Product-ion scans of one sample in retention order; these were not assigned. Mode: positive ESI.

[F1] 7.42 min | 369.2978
mz,intensity
85.039,100
97.064,54
109.061,88
135.117,63
141.149,72
181.088,63
191.142,60
268.260,67
278.093,54
331.305,58

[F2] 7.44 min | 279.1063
mz,intensity
99.004,18
107.074,59
119.081,24
127.067,13
166.091,14
173.041,100
177.134,13
223.205,14
261.244,40
263.260,15

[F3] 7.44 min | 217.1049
mz,intensity
99.043,17
153.932,12
176.071,16
190.049,10
217.104,100

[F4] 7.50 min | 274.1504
mz,intensity
91.040,100
147.116,15
149.131,17
150.143,22
185.159,24
213.014,13
213.208,18
215.145,28
257.114,8

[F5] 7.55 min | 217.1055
mz,intensity
181.164,12
217.105,100

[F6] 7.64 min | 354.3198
mz,intensity
99.049,8
111.121,7
139.154,7
267.255,7
313.298,38
331.302,100
332.307,21
339.321,8
349.315,12
354.318,72

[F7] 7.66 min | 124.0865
mz,intensity
113.822,2
124.088,100

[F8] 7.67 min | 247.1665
mz,intensity
124.088,100
125.087,8
165.119,21
176.018,9
190.113,8
200.949,13
211.162,17
219.107,7
231.192,3
247.164,84

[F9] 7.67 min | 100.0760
mz,intensity
100.076,100
100.110,22

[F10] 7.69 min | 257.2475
mz,intensity
239.158,15
257.248,100

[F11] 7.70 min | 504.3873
mz,intensity
159.114,19
163.144,23
213.111,72
231.123,49
308.282,18
313.271,48
443.319,18
468.375,19
469.353,100
470.353,37

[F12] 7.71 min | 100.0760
mz,intensity
100.076,100
100.111,19

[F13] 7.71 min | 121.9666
mz,intensity
93.070,18
103.956,20
121.966,100

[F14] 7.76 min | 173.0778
mz,intensity
149.975,21
173.078,100

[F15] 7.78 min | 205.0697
mz,intensity
81.033,23
99.005,100
157.802,5
175.022,20
176.027,22
205.066,42

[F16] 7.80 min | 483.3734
mz,intensity
93.072,6
135.082,7
159.113,5
165.133,7
167.102,5
189.109,15
237.223,11
447.366,5
481.370,11
483.372,100

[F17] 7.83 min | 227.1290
mz,intensity
105.070,53
143.101,23
153.095,51
180.104,20
218.106,11
225.109,42
227.128,100

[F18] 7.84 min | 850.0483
mz,intensity
155.982,15
287.162,15
299.930,43
319.017,21
353.150,15
451.957,15
765.929,19
808.000,100
809.004,19
848.518,22

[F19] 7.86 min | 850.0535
mz,intensity
177.091,21
218.166,19
255.210,18
275.182,18
356.187,19
433.260,19
808.004,83
846.549,21
847.525,31
850.056,100

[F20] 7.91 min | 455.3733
mz,intensity
95.080,79
155.106,81
199.094,76
199.122,81
267.120,94
301.151,87
396.399,100
401.206,74
453.328,71
453.369,97

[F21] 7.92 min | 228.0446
mz,intensity
109.942,5
209.148,17
228.042,100

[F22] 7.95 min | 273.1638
mz,intensity
126.074,15
131.075,19
167.033,10
213.145,13
256.123,10
271.193,11
271.261,11
273.163,100

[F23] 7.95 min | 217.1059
mz,intensity
181.087,17
217.103,100

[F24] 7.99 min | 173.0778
mz,intensity
83.653,3
171.061,10
173.080,100

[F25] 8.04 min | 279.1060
mz,intensity
89.062,37
99.005,30
101.060,26
124.076,34
131.065,36
145.970,28
173.041,99
239.089,26
261.236,19
279.107,100

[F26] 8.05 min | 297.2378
mz,intensity
191.559,6
254.145,26
297.242,100

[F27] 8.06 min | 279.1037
mz,intensity
107.073,16
165.088,16
173.039,100
203.092,17
206.084,20
216.176,21
237.146,14
243.202,13
263.239,19
279.105,43

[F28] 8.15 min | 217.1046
mz,intensity
216.094,12
216.110,11
217.104,100

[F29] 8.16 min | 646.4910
mz,intensity
99.042,38
227.122,39
319.196,56
355.208,51
373.222,96
469.348,41
483.369,69
611.451,100
612.465,54
629.460,44

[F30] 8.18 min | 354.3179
mz,intensity
117.074,7
131.082,5
187.151,6
197.191,8
256.267,6
313.289,13
331.304,100
332.308,10
349.317,10
354.319,99

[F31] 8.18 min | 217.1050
mz,intensity
217.067,12
217.106,100
217.162,9

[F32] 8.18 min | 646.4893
mz,intensity
189.116,34
213.113,44
227.135,52
355.212,100
373.221,64
469.349,30
483.365,32
611.461,78
629.469,35
644.463,54

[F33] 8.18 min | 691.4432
mz,intensity
171.105,14
227.127,43
397.225,36
415.229,40
483.364,24
505.348,24
654.468,17
689.463,28
689.508,20
691.439,100

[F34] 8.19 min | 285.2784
mz,intensity
97.098,69
103.074,55
125.094,32
137.127,100
167.140,76
173.149,41
177.166,55
201.174,14
205.197,70
240.238,61

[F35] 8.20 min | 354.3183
mz,intensity
85.045,16
135.079,12
166.093,15
222.050,15
313.288,15
331.305,98
332.303,12
333.326,28
349.307,17
354.318,100

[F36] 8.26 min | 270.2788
mz,intensity
101.065,3
217.978,3
247.058,8
270.276,100

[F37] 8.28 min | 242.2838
mz,intensity
107.086,10
110.014,13
128.079,8
242.287,100

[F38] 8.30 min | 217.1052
mz,intensity
93.069,12
217.104,100

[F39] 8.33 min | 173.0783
mz,intensity
127.103,10
173.079,100

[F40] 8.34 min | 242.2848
mz,intensity
185.137,15
240.124,9
242.287,100

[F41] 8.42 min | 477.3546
mz,intensity
89.060,6
95.089,8
125.140,5
160.126,7
173.087,7
187.149,8
245.194,5
475.343,10
475.373,9
477.354,100

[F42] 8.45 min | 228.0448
mz,intensity
185.090,8
209.118,6
228.043,100

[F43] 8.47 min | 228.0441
mz,intensity
77.965,10
83.087,16
152.116,7
193.086,10
193.158,6
228.042,100

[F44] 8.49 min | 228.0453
mz,intensity
169.060,2
228.043,100

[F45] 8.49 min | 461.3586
mz,intensity
95.084,11
135.080,11
159.123,10
179.183,11
205.121,32
243.211,10
441.359,18
459.333,11
459.384,17
461.356,100

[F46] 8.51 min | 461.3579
mz,intensity
125.125,16
132.087,15
205.125,39
327.268,15
423.338,30
443.390,18
445.367,17
459.295,15
459.334,25
461.362,100

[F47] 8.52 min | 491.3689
mz,intensity
133.100,20
141.084,32
161.134,24
211.129,23
235.131,100
243.188,28
401.331,23
453.228,21
489.384,30
491.365,65

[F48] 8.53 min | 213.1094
mz,intensity
113.958,6
143.147,31
194.126,22
213.110,100

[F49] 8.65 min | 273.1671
mz,intensity
89.061,12
109.063,13
123.965,18
219.108,18
237.185,15
255.111,14
273.171,100

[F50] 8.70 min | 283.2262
mz,intensity
181.125,14
238.126,12
249.910,8
283.224,100

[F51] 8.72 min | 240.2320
mz,intensity
96.991,18
167.112,12
195.122,13
240.229,100

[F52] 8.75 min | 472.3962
mz,intensity
109.066,65
123.041,58
133.096,62
143.068,62
189.153,68
261.142,71
419.246,67
437.282,59
455.365,91
456.374,100

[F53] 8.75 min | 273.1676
mz,intensity
87.889,3
187.989,13
189.025,11
239.165,23
257.138,10
271.152,11
273.166,100

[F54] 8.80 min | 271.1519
mz,intensity
111.042,14
196.107,25
207.119,14
230.138,14
271.151,100

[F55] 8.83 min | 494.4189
mz,intensity
105.068,31
109.064,39
111.078,43
133.098,43
157.100,34
161.128,53
179.146,35
193.120,80
203.143,44
221.152,100

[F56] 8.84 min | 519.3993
mz,intensity
95.084,8
105.070,4
139.074,4
161.135,5
163.110,4
233.111,55
234.118,5
235.129,13
517.384,100
519.399,42

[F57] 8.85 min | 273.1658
mz,intensity
109.099,11
133.106,19
146.074,5
195.139,14
254.174,4
255.226,4
257.175,15
271.154,16
273.166,100

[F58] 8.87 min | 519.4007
mz,intensity
97.064,8
125.065,8
159.116,8
161.132,17
191.130,8
221.153,30
233.117,100
235.129,41
517.387,91
519.404,59

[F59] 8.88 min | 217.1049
mz,intensity
86.770,5
217.104,100

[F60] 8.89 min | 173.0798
mz,intensity
96.079,11
119.620,5
173.079,100

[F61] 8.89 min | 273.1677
mz,intensity
129.097,62
149.095,91
167.112,100
212.076,52
221.105,23
239.151,72
240.140,41
256.199,57
257.157,56

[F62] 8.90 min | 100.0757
mz,intensity
100.076,100

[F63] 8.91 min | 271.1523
mz,intensity
123.039,18
196.102,15
237.795,7
253.180,9
255.120,15
269.141,17
271.156,100

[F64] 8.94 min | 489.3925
mz,intensity
147.114,10
153.124,8
165.127,18
205.115,28
205.153,10
237.111,13
327.257,16
415.812,9
487.375,18
489.390,100

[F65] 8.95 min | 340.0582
mz,intensity
83.062,10
128.109,15
165.131,13
215.123,13
250.167,8
263.191,16
296.298,14
321.318,11
338.110,12
340.058,100

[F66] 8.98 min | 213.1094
mz,intensity
115.073,22
121.378,7
195.167,11
213.109,100

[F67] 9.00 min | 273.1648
mz,intensity
91.037,17
149.136,19
171.080,18
217.156,16
229.068,21
237.115,11
237.149,19
257.172,14
271.184,5
273.168,100

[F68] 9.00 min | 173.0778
mz,intensity
173.075,100

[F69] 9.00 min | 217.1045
mz,intensity
170.120,14
217.106,100

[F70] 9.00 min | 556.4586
mz,intensity
82.074,33
125.097,33
201.130,35
209.112,56
301.178,56
371.104,46
395.370,35
521.418,100
523.433,33
540.432,40

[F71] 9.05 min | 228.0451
mz,intensity
112.118,7
211.126,6
228.045,100

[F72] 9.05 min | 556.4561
mz,intensity
157.123,28
175.129,23
191.106,21
209.116,44
235.131,20
497.284,26
521.411,100
522.422,61
523.443,35
554.441,25

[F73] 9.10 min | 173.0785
mz,intensity
155.106,24
173.080,100

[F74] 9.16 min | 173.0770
mz,intensity
172.133,12
172.176,12
173.080,100
173.126,3

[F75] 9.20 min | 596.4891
mz,intensity
151.109,3
168.111,2
183.103,3
195.104,6
259.168,3
277.181,7
295.189,30
296.194,8
411.361,100
412.360,11

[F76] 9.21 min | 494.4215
mz,intensity
99.047,16
111.081,17
113.059,21
157.093,24
165.123,27
175.119,31
193.124,100
194.125,34
195.142,22
476.397,17

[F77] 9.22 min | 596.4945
mz,intensity
167.103,3
183.104,8
195.102,6
213.112,3
259.170,3
277.177,6
295.189,30
296.192,4
411.359,100
412.362,16

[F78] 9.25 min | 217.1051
mz,intensity
136.044,8
199.100,12
201.076,12
201.106,3
202.107,8
217.106,100

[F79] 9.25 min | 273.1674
mz,intensity
89.063,9
101.066,8
167.106,5
183.125,3
211.096,7
213.111,12
228.235,10
273.164,100

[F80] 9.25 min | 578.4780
mz,intensity
107.085,15
159.116,15
167.112,16
199.148,23
217.160,18
241.156,17
243.177,17
259.171,46
277.179,100
307.220,14

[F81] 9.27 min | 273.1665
mz,intensity
166.108,19
178.903,5
231.244,5
271.161,9
271.280,10
273.169,100

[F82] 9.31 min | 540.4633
mz,intensity
95.085,8
100.078,8
151.111,7
193.119,16
195.139,63
211.133,100
212.137,15
228.157,12
505.429,15
523.439,7

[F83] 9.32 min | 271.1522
mz,intensity
95.087,11
103.039,12
151.110,10
219.136,14
227.122,17
253.178,13
255.197,24
256.102,13
269.290,23
271.149,100

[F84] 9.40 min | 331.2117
mz,intensity
149.060,24
284.163,26
285.241,16
304.291,8
313.189,24
315.178,12
327.939,8
329.155,33
329.194,48
331.208,100

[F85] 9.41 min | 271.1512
mz,intensity
207.125,14
210.255,4
237.191,6
253.134,17
271.152,100

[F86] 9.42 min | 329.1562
mz,intensity
159.082,23
277.186,31
283.161,19
295.220,15
309.203,14
312.266,29
327.215,42
327.254,100
327.285,22
329.159,38

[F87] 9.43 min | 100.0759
mz,intensity
100.076,100

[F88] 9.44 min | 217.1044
mz,intensity
141.092,14
155.109,15
199.109,11
217.105,100

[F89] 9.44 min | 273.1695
mz,intensity
113.026,4
113.132,9
142.012,17
211.131,3
241.892,5
255.198,11
256.748,5
271.283,21
273.168,100

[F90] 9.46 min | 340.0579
mz,intensity
117.090,29
161.097,30
225.044,13
305.181,13
305.220,4
323.254,13
325.235,22
338.341,46
340.057,100

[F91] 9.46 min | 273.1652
mz,intensity
91.037,25
111.087,5
158.033,15
171.068,21
233.039,9
256.142,24
257.128,15
271.155,26
273.166,100

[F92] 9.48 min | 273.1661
mz,intensity
91.042,13
98.104,16
169.090,13
239.122,14
255.081,13
255.196,15
257.099,17
257.141,12
271.122,23
273.168,100

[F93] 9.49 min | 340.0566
mz,intensity
95.062,33
169.065,33
201.038,80
267.167,96
299.309,31
309.121,100
338.117,45
338.197,98

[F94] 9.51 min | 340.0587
mz,intensity
146.108,10
201.048,11
217.156,9
238.048,9
285.259,9
294.251,12
307.219,10
323.217,15
338.334,9
340.056,100

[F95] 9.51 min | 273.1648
mz,intensity
109.104,18
142.035,23
213.146,19
239.133,14
239.171,13
239.738,4
257.148,18
271.152,16
271.301,13
273.165,100

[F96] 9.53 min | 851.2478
mz,intensity
223.064,36
299.059,31
355.068,100
356.070,42
359.024,34
371.099,69
372.100,39
373.094,44
445.116,33
808.002,56

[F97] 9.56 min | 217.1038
mz,intensity
137.098,13
172.124,14
199.099,16
199.135,14
217.104,100

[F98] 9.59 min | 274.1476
mz,intensity
139.114,22
167.072,100
256.198,70
272.149,49
272.195,93

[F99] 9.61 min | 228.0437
mz,intensity
87.048,13
145.957,3
209.113,10
228.043,100

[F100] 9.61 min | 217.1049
mz,intensity
199.727,6
200.125,15
217.105,100

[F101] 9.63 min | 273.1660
mz,intensity
91.041,8
103.080,15
107.069,10
237.187,8
240.225,10
255.118,10
255.220,10
256.151,10
271.147,13
273.167,100

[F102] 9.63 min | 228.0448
mz,intensity
85.067,15
107.088,8
209.165,10
228.043,100

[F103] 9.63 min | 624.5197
mz,intensity
175.109,9
183.108,14
195.103,44
228.199,11
259.172,20
277.180,52
295.190,100
296.196,32
622.022,20
624.522,9

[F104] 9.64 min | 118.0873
mz,intensity
100.951,27
118.087,100

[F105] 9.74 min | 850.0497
mz,intensity
223.063,12
283.262,12
371.103,10
372.099,15
655.976,10
675.992,11
695.983,13
808.002,100
809.020,16
850.054,32

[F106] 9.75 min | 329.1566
mz,intensity
127.037,48
128.080,47
191.180,63
209.126,46
221.149,41
253.218,43
291.187,45
295.196,46
327.216,63
329.153,100

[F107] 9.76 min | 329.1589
mz,intensity
109.062,23
155.106,16
223.133,15
255.120,15
270.278,23
289.157,22
293.139,17
327.214,20
327.240,24
329.156,100

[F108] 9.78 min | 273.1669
mz,intensity
102.016,11
125.081,11
173.136,15
197.114,11
199.098,10
240.142,10
242.905,10
268.017,11
271.146,25
273.164,100

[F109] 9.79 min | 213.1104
mz,intensity
125.137,34
195.124,33
196.039,25
213.110,100

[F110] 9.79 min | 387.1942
mz,intensity
97.067,23
283.153,15
293.180,14
339.939,16
347.036,17
353.205,21
361.233,22
385.264,22
385.284,23
387.196,100

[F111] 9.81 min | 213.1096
mz,intensity
112.074,58
130.934,44
195.127,100

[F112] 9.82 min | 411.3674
mz,intensity
160.122,13
193.083,14
203.180,12
229.046,17
289.161,16
311.189,16
344.037,14
363.297,12
393.343,13
411.365,100

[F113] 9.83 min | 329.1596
mz,intensity
152.084,17
195.054,17
202.991,14
203.880,15
253.176,21
292.949,21
302.930,18
327.210,28
327.255,19
329.161,100

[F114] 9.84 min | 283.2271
mz,intensity
219.211,17
223.204,17
238.916,10
249.148,14
256.887,14
260.099,20
266.133,8
280.065,13
281.143,22
283.224,100

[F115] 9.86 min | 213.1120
mz,intensity
109.062,28
195.121,31
213.112,100

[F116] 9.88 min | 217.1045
mz,intensity
158.154,11
181.125,13
199.126,7
217.106,100

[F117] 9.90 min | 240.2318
mz,intensity
95.084,2
133.086,7
157.103,4
222.047,4
240.229,100

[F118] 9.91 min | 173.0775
mz,intensity
99.007,8
115.099,9
156.102,12
167.953,14
173.078,100

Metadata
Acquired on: maXis
Study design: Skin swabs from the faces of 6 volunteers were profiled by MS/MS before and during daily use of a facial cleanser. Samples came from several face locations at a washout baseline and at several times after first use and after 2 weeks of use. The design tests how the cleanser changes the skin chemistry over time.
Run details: run type: blank
Project: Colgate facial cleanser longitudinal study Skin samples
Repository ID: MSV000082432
